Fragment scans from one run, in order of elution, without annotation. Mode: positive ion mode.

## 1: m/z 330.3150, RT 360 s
strong (>30%): 149.058
medium (5-30%): 105.031 150.061 253.208 312.323 313.205 313.329
weak (<5%): 95.051 104.898 123.116 165.131 255.047 270.097 287.105

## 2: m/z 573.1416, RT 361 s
strong (>30%): 149.056 160.112 245.146 319.222 337.107 338.116 343.105 365.133 381.868
medium (5-30%): 121.100 145.085 261.105 539.993 554.400

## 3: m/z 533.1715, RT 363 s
strong (>30%): 362.126
medium (5-30%): 105.032 163.074 363.129 381.099 399.109 503.136 504.136 521.145
weak (<5%): 197.011 295.081 364.126 400.116 522.152

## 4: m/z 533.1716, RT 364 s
strong (>30%): 362.125
medium (5-30%): 105.032 163.074 363.128 399.108 503.138 504.136 521.148
weak (<5%): 106.036 277.075 301.106 364.125 381.101 400.117

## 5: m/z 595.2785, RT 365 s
strong (>30%): 105.032 177.090 273.169 377.193 401.216
medium (5-30%): 111.042 123.043 178.093 201.110 274.168 378.197 402.219 473.274 577.296

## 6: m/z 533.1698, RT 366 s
strong (>30%): 362.125
medium (5-30%): 105.031 143.015 160.986 163.073 363.130 381.099 387.255 399.108 400.115 495.091 503.132 516.414 521.164

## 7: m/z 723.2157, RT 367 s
strong (>30%): 381.107
medium (5-30%): 382.108 383.104
weak (<5%): 113.106 197.123 204.047 227.061 263.152 276.046 285.060 327.110 366.134 416.087 432.261

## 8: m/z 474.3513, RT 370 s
strong (>30%): 172.114
medium (5-30%): 107.086 116.052 118.045 123.114 149.027 149.127 173.117 236.150 241.157 435.086 456.365 471.299 472.314

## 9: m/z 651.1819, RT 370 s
strong (>30%): 337.104
medium (5-30%): 191.143 294.165 338.108 338.919 339.111 365.134 381.119 421.854
weak (<5%): 179.003 183.069 235.939 251.118 549.808

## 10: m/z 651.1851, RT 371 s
strong (>30%): 337.103
medium (5-30%): 121.104 149.064 253.017 338.105 365.137
weak (<5%): 176.134 217.112 339.154 356.288 379.300 452.085 526.103 532.911

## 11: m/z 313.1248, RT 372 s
strong (>30%): 149.021 149.057
medium (5-30%): 77.912 91.052 105.035 123.077 141.088 150.025 150.058 165.124 263.238 279.230 311.101 311.254

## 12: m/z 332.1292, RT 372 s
strong (>30%): 149.059
medium (5-30%): 105.031 149.021 150.061
weak (<5%): 91.051 121.030 127.079 197.132 198.068 205.084 245.233 284.024 327.193 330.206

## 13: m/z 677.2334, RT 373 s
strong (>30%): 337.103 365.134
medium (5-30%): 366.137
weak (<5%): 106.034 108.086 163.075 187.151 191.104 335.144 335.192 338.105 343.152 367.135 597.230

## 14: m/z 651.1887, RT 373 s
strong (>30%): 337.104 338.105
medium (5-30%): 261.187 365.133 617.662
weak (<5%): 96.085 159.009 206.948 214.073 293.170 305.244 423.076 500.225 616.472

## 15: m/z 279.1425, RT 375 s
strong (>30%): 149.022
medium (5-30%): 107.086 121.029 123.079 150.025 151.022 167.033 189.169 205.081 212.175 219.074 247.180 261.134 275.151

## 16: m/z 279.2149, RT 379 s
strong (>30%): 149.023
medium (5-30%): 121.024 135.082 135.121 149.096 150.026 153.091 165.904 219.207 231.226 243.210 251.232 261.223 277.221

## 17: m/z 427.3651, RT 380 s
strong (>30%): 324.325
medium (5-30%): 325.328
weak (<5%): 326.326

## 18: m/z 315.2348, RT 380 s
strong (>30%): 149.058
medium (5-30%): 105.031 121.099 135.114 150.062 181.172 205.192 206.191 215.061 223.202 257.236 267.222 297.241 313.225

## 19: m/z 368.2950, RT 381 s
strong (>30%): 106.085 307.262 366.136
medium (5-30%): 97.095 117.069 152.014 157.082 236.963 259.235 285.272 319.933 324.326 345.205 350.298

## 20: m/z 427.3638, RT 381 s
strong (>30%): 324.324
medium (5-30%): 199.127 205.202 241.156 252.052 282.174 291.196 325.328 334.177
weak (<5%): 122.947 144.098 189.070 331.280 365.143

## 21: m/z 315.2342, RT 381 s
strong (>30%): 105.032 149.059
medium (5-30%): 95.082 98.105 121.098 135.116 149.010 149.130 150.060 158.123 205.187 223.207 225.046 257.121

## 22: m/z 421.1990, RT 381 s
strong (>30%): 341.265 342.267
medium (5-30%): 141.090 148.024 149.025 150.031 172.112 174.108 199.051 341.795 343.268 356.040 405.278
weak (<5%): 181.011

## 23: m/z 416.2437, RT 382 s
strong (>30%): 319.281
medium (5-30%): 97.103 105.033 116.051 151.094 152.096 172.117 257.260 271.156 302.140 313.148 320.286 350.112 387.893

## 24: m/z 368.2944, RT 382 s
strong (>30%): 106.085 366.138
medium (5-30%): 307.259 324.323 340.682 345.212 350.302 365.129
weak (<5%): 99.065 103.027 124.120 168.978 308.270 328.196

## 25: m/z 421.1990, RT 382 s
strong (>30%): 341.264 342.268
medium (5-30%): 130.057 149.022 172.114 338.110 343.272 379.338 419.271
weak (<5%): 91.050 111.114 320.292 343.078 349.227

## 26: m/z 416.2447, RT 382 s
strong (>30%): 116.051 151.095 319.280
medium (5-30%): 111.119 127.146 163.074 167.043 172.115 273.226 275.165 299.946 320.286 380.314 413.326

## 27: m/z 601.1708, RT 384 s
strong (>30%): 123.042 145.102 150.063 201.164 215.064 246.999 279.170 308.138 357.283 365.138 366.144 376.164 397.156 444.164

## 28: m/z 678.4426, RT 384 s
strong (>30%): 337.102 365.135
medium (5-30%): 150.061 337.238 338.106 366.136 367.135 661.453
weak (<5%): 105.067 126.061 149.064 339.156 367.186 662.459

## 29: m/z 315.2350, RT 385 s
strong (>30%): 149.058 205.193
medium (5-30%): 105.032 109.102 111.079 121.099 123.113 135.115 149.129 150.061 206.196 223.203 262.092 297.241

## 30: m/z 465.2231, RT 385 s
strong (>30%): 385.292 386.291 463.306
medium (5-30%): 133.081 137.095 139.109 153.125 198.186 321.211 364.323 369.161 403.165 429.991 465.219

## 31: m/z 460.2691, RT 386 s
strong (>30%): 363.310
medium (5-30%): 105.030 105.069 107.088 122.066 133.087 195.122 241.160 257.250 315.180 316.180 364.314 370.159 380.333

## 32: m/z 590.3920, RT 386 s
strong (>30%): 573.395 574.400 575.405
medium (5-30%): 121.059 135.116 136.927 180.117 235.127 277.171 289.172 339.149 447.248 515.043 515.242

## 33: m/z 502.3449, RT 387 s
strong (>30%): 359.204 485.346
medium (5-30%): 105.070 107.082 117.071 133.084 189.098 209.109 233.122 291.233 360.213 409.189 486.349 500.349

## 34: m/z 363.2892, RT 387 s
strong (>30%): 163.073 164.078 165.077 195.123
medium (5-30%): 97.101 105.033 106.034 116.050 124.034 133.078 163.150 243.102 323.023 324.017

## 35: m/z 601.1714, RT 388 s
strong (>30%): 261.108 365.133
medium (5-30%): 149.058 150.060 163.072 194.084 289.143 337.102 340.132 371.760 383.252 421.123 444.105 483.755

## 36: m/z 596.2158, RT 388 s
strong (>30%): 105.032 149.058 163.073 193.084
medium (5-30%): 150.061 164.075 194.090 221.120 271.195 283.268 337.103 341.100 342.106 399.137

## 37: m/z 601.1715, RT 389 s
strong (>30%): 105.032 150.062 163.071 194.095 233.080 261.111 365.135 381.093 446.081 594.420
medium (5-30%): 155.105 164.080 197.009 401.205

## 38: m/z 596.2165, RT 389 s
strong (>30%): 105.032 149.059 163.073 193.085
medium (5-30%): 164.078 194.090 221.117 232.834 322.888 341.102 342.106 369.131 399.145 581.208

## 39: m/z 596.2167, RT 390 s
strong (>30%): 105.032 149.057 163.073 193.085 341.098
medium (5-30%): 106.034 150.059 194.090 221.116 325.230 342.102 369.129 399.139 593.350

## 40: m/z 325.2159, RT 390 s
strong (>30%): 115.074 141.128 149.012 153.049 201.186 213.077 265.254 267.272 285.277 291.165 301.164 301.204 323.181 323.295

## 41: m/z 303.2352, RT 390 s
strong (>30%): 211.204 285.240
medium (5-30%): 109.099 111.114 113.058 123.116 137.134 221.230 229.216 249.220 285.277 286.243 289.160 301.153

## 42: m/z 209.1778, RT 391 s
strong (>30%): 135.115 191.179
medium (5-30%): 97.062 105.035 107.084 109.099 111.118 121.100 123.114 139.108 149.059 149.133 153.128 192.180

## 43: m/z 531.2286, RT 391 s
strong (>30%): 142.937 151.033 283.155 301.167 302.172 329.211 412.305 427.300 452.394 529.350
medium (5-30%): 160.949 227.123 330.211 528.284

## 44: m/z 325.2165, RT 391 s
strong (>30%): 197.014 285.277 303.288 323.252
medium (5-30%): 107.086 141.168 188.996 193.151 196.014 212.120 265.143 267.118 301.162 305.008

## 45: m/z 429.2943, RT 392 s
strong (>30%): 99.042 175.111 191.068 233.113 280.101 305.114 324.322 330.134 347.112 427.156
medium (5-30%): 93.061 121.100 276.148 293.211

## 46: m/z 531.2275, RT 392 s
strong (>30%): 142.936 143.014 155.107 301.180 319.222 320.221 325.235 327.196 329.214 384.276 397.161 492.341 515.406 529.359

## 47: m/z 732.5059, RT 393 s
strong (>30%): 133.084 163.079 177.111 221.143 301.277 365.133 389.834 415.135 427.147 427.262 434.071 440.109 715.525 729.940

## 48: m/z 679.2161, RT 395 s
strong (>30%): 337.104 365.134 366.138
medium (5-30%): 232.128 321.247 338.106 367.144
weak (<5%): 149.060 173.992 214.065 253.173 301.128 315.122 383.746

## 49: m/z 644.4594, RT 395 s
strong (>30%): 105.030 133.084 149.057 177.113 257.241 337.100 345.321 365.134 627.469 628.465 629.481
medium (5-30%): 109.099 113.129 220.007

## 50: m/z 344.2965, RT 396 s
strong (>30%): 106.085 163.074
medium (5-30%): 105.031 107.087 149.058 158.073 164.081 261.115 268.117 283.263 284.261 319.193 326.303 342.226

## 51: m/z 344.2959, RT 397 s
strong (>30%): 105.032 106.084 163.074
medium (5-30%): 107.087 164.076 237.223 283.260 311.255 326.299
weak (<5%): 164.149 165.072 219.214 239.144 310.210

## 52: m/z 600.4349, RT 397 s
strong (>30%): 365.139 517.367 518.373 583.441
medium (5-30%): 133.083 177.109 257.243 289.160 385.186 397.233 516.705 519.372 582.613 584.439

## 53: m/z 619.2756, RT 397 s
strong (>30%): 142.937 239.082 307.123 352.253 353.232 365.130 390.682 433.253 452.304 499.354 500.364 501.353 515.351 570.292

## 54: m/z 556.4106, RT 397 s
strong (>30%): 371.224 372.235 539.413 540.422
medium (5-30%): 133.086 177.106 221.136 243.154 257.247 280.107 351.258 473.347 495.399 550.395

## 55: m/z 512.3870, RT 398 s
strong (>30%): 133.084 495.388
medium (5-30%): 115.019 143.013 161.026 172.120 177.111 257.246 301.269 327.201 329.211 451.362 496.388 497.394

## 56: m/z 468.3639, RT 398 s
strong (>30%): 283.174 451.361 452.366
medium (5-30%): 133.085 161.112 169.193 177.112 195.120 221.137 257.246 265.160 301.270 363.306 453.371

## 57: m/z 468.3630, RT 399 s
strong (>30%): 451.360
medium (5-30%): 133.085 177.111 221.138 257.244 265.162 283.174 284.180 301.271 363.303 403.173 452.364
weak (<5%): 240.147 407.161

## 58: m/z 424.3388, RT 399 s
strong (>30%): 407.335
medium (5-30%): 133.084 169.190 177.110 213.218 239.148 257.245 301.265 408.338 409.341
weak (<5%): 195.121 221.136 326.696 363.310

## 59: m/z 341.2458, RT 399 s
strong (>30%): 105.033 163.074
medium (5-30%): 164.082 199.102 223.132 233.107 248.031 248.078 265.020 293.204 301.152 304.305 322.277 339.106

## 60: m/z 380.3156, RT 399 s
strong (>30%): 195.121 363.308
medium (5-30%): 107.069 117.056 129.122 133.083 151.096 169.190 246.130 257.251 319.287 363.791 364.310 365.305

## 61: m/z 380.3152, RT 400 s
strong (>30%): 195.121 363.309
medium (5-30%): 133.085 151.097 170.198 177.108 196.122 257.243 337.104 364.310 365.311
weak (<5%): 197.125 301.261 319.275

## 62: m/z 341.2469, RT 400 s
strong (>30%): 105.031 163.075
medium (5-30%): 109.099 133.063 141.965 164.076 172.945 249.247 258.241 298.253 299.929 338.846 339.110 339.345

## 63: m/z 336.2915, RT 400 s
strong (>30%): 133.085 151.096 169.194 319.283 320.281
medium (5-30%): 107.041 113.132 127.146 134.087 149.056 213.213 243.071 257.253 297.236

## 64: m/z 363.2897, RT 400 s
strong (>30%): 116.052 163.073 195.119
medium (5-30%): 105.032 117.055 132.985 134.085 164.076 177.114 251.106 307.147 319.275 342.232 345.192

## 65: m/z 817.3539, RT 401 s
strong (>30%): 105.032 111.043 129.053 177.089 201.111 369.146 402.220 441.206 495.258 545.233 546.239 599.285 695.362 813.439

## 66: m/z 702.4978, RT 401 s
strong (>30%): 163.072 191.126 365.133 605.414 685.511
medium (5-30%): 275.185 310.190 315.282 389.253 459.270 503.305 538.169 607.321 686.516

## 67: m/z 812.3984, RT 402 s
strong (>30%): 105.033 111.043 177.090 201.110 273.169 377.196 401.215 473.272 601.322 795.418
medium (5-30%): 129.051 178.092 602.322 777.405

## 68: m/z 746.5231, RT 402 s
strong (>30%): 159.099 177.114 183.212 211.079 271.166 351.263 361.221 411.280 417.184 421.165 649.452 650.452 729.539 730.532

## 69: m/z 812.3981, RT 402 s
strong (>30%): 105.032 111.044 129.053 177.091 201.110 377.197 402.223 485.694 495.256 577.304 795.411 796.415
medium (5-30%): 255.153 473.259

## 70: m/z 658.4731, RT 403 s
strong (>30%): 133.081 163.075 177.112 271.258 303.212 309.184 343.150 459.284 641.479 642.484
medium (5-30%): 113.127 161.117 172.130 554.967

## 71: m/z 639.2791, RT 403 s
strong (>30%): 325.197 337.103
medium (5-30%): 326.201 338.108
weak (<5%): 107.086 191.027 245.137 336.964 341.175 366.136 491.292 573.683 625.415 636.040

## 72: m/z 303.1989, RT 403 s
strong (>30%): 145.084
medium (5-30%): 97.068 102.060 131.104 146.090 157.122 180.018 193.190 201.143 214.172 225.177 245.109 247.158 285.275

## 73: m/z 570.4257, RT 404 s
strong (>30%): 371.228 553.427 554.434
medium (5-30%): 127.146 133.085 177.108 183.213 192.978 221.135 261.115 265.164 296.143 315.281 372.221

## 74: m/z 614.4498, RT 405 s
strong (>30%): 337.100 597.457 598.456
medium (5-30%): 221.138 271.264 298.203 300.291 327.197 328.083 328.200 338.113 359.313 415.245 597.349

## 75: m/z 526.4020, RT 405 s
strong (>30%): 327.199 509.403
medium (5-30%): 133.083 143.104 177.111 221.132 271.259 283.179 328.200 510.407 511.408
weak (<5%): 116.983 199.135 273.167

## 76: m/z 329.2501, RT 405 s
strong (>30%): 149.058 219.209 237.219 311.256
medium (5-30%): 121.100 123.115 135.116 137.130 149.132 163.146 220.212 238.220 255.230 312.256

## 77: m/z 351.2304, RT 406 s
strong (>30%): 151.093
medium (5-30%): 105.069 109.007 119.052 121.062 127.147 133.085 145.128 168.970 172.096 206.034 224.105 241.158 243.161

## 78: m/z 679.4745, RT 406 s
strong (>30%): 351.250
medium (5-30%): 337.102 352.253 365.134
weak (<5%): 338.107 348.238 353.254 366.136

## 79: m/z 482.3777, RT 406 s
strong (>30%): 283.174 465.377 466.377
medium (5-30%): 133.085 141.161 163.109 177.109 221.139 224.209 284.177 315.283 343.222 363.173 467.387

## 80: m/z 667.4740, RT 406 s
strong (>30%): 337.102 339.247 351.250
medium (5-30%): 125.097 311.180 325.198 336.238 338.107 339.112 340.255 352.256 365.139 369.252 505.902

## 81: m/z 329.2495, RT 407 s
strong (>30%): 149.058 237.218 311.254
medium (5-30%): 91.054 105.032 107.086 121.100 123.118 135.114 149.131 219.209 220.211 238.222 286.279

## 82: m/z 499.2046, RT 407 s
strong (>30%): 105.033 177.090
medium (5-30%): 178.093 377.192
weak (<5%): 106.036 123.043 378.197

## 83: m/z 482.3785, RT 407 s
strong (>30%): 283.175 465.378 466.380
medium (5-30%): 75.874 133.082 135.086 141.111 177.108 239.149 241.214 245.158 284.171 315.287 467.366

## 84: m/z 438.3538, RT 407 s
strong (>30%): 239.147 421.351 422.354
medium (5-30%): 127.146 133.088 151.092 195.121 221.153 227.236 240.150 271.260 278.104 297.948 315.284

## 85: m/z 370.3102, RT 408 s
strong (>30%): 106.085 309.276
medium (5-30%): 107.087 127.151 137.025 170.971 191.107 282.128 285.275 310.183 312.168 315.180 352.326 354.371

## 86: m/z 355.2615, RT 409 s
strong (>30%): 110.015 152.013 163.081 169.032 186.001 219.981 245.223 276.132 291.050 293.046 303.226 312.034 313.292 314.290

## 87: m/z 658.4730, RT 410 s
strong (>30%): 177.114 303.216 309.189 337.104 343.259 357.088 365.137 397.332 401.253 509.392 641.479 641.895 642.482
medium (5-30%): 183.209

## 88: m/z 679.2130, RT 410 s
strong (>30%): 337.104 365.133 366.136
medium (5-30%): 338.107 367.146 642.802
weak (<5%): 106.031 107.086 141.114 147.102 184.071 246.134 333.306 364.106

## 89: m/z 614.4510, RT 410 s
strong (>30%): 133.087 221.139 337.103 365.133 597.455 598.468
medium (5-30%): 129.091 307.228 309.189 403.327 415.251 534.315 583.410 612.338

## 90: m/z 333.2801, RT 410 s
strong (>30%): 149.058
medium (5-30%): 105.032 150.062 151.095 225.220 299.258
weak (<5%): 105.070 127.051 127.144 151.070 197.229 227.046 313.230 314.254

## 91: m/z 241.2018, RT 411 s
strong (>30%): 95.085 109.099 125.095 135.116 139.109 149.130 153.127 205.194 206.197 223.204
medium (5-30%): 111.079 121.099 163.143 167.142

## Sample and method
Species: Homo sapiens
Acquired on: maXis
Preparation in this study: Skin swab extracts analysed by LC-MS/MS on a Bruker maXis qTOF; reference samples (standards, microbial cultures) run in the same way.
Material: skin swab
Data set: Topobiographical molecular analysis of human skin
